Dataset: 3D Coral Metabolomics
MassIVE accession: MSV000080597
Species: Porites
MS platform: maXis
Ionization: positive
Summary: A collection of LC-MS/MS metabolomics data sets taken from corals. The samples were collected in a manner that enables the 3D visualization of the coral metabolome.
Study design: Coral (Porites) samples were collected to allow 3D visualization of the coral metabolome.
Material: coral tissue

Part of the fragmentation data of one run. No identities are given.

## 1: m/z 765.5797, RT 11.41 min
254.823=0.53
256.822=0.55
314.774=0.38
430.700=0.42
432.693=0.49
488.656=0.36
490.650=0.86
548.609=0.50
550.609=1.00
552.602=0.45

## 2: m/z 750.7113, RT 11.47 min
370.738=0.33
372.734=0.35
374.735=0.48
376.729=0.45
427.736=0.43
428.695=0.73
429.733=0.51
430.696=1.00
432.691=0.61
434.691=0.34

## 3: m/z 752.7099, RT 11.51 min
372.737=0.35
374.732=0.27
376.730=0.35
428.702=0.25
430.695=1.00
432.696=0.84
434.691=0.42
481.696=0.39
486.656=0.32
488.654=0.79

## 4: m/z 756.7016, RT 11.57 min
254.827=0.29
374.738=0.44
428.702=0.27
430.698=0.69
432.694=1.00
434.692=0.53
436.694=0.32
486.660=0.38
488.652=0.78
544.613=0.30

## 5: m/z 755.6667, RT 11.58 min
372.736=0.20
428.692=0.40
430.693=0.61
432.691=1.00
434.686=0.39
485.702=0.28
486.657=0.31
487.688=0.19
488.651=0.82
490.652=0.61

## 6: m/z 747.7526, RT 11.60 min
372.736=1.00
374.733=0.73
376.732=0.26
423.750=0.29
425.733=0.56
427.735=0.33
428.697=0.61
430.698=0.67
432.691=0.23
483.703=0.19

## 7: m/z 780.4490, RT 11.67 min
254.821=0.31
256.821=1.00
314.782=0.24
372.735=0.36
374.734=0.33
430.694=0.26
432.695=0.37
434.685=0.25
488.654=0.22
490.654=0.30

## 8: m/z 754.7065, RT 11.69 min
256.819=0.29
258.815=0.40
428.693=0.30
430.695=0.80
432.692=1.00
434.694=0.55
436.686=0.31
486.661=0.34
488.651=0.72
546.603=0.30

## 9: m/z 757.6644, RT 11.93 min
254.821=0.22
256.819=0.35
430.696=0.31
432.697=0.28
436.687=0.25
486.653=0.23
488.651=0.85
490.652=1.00
544.617=0.22
546.611=0.45

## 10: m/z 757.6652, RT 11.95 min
256.823=0.30
312.773=0.23
428.698=0.24
432.694=0.34
434.688=0.34
486.654=0.27
488.654=0.60
490.654=1.00
544.620=0.29
546.617=0.37

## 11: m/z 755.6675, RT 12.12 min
254.822=0.36
256.817=0.25
428.698=0.22
430.693=0.37
432.694=0.55
434.688=0.47
486.656=0.57
488.652=1.00
490.652=0.55
544.622=0.28

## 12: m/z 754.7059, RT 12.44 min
254.821=0.32
256.821=0.37
258.815=0.40
427.741=0.35
430.698=0.75
432.695=0.80
434.693=0.36
486.652=0.50
488.652=1.00
490.651=0.80

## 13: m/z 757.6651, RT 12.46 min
254.821=0.47
256.820=0.39
314.781=0.35
374.735=0.31
430.692=0.70
432.694=0.32
434.689=0.43
488.652=1.00
546.610=0.44
548.610=0.36

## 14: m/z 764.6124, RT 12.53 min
256.820=0.50
370.738=0.52
372.737=0.61
430.692=0.87
488.650=1.00
490.651=0.46
546.605=0.82
548.606=0.85
550.609=0.75
606.568=0.81

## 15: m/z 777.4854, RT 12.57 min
196.866=0.54
254.823=0.68
256.820=0.95
258.815=0.76
372.740=0.67
374.732=0.50
428.696=0.48
430.698=1.00
432.693=0.79
434.692=0.50

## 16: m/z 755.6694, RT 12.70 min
254.825=0.46
256.820=0.33
428.699=0.47
430.698=0.43
432.691=0.67
434.695=0.70
486.656=0.49
488.655=0.56
490.656=1.00
711.382=0.52

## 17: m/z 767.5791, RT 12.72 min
254.825=0.55
256.822=1.00
372.739=0.27
374.732=0.31
432.695=0.35
546.609=0.50
548.610=0.37
550.613=0.34
606.570=0.48
610.561=0.34

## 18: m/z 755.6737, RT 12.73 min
254.822=0.64
299.070=0.30
372.740=0.27
428.700=0.74
430.697=0.52
432.694=0.86
434.692=0.42
488.656=0.63
490.652=1.00
492.653=0.38

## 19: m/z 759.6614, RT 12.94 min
254.826=0.48
258.814=0.31
370.742=0.25
372.735=0.32
374.728=0.27
434.690=0.38
488.656=0.40
490.655=1.00
546.616=0.57
548.610=0.60

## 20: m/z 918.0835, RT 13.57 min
101.002=0.74
125.027=0.75
140.070=0.92
569.802=0.78
682.546=0.75
720.628=0.85
825.615=0.79
848.707=0.92
908.572=1.00
913.006=0.78
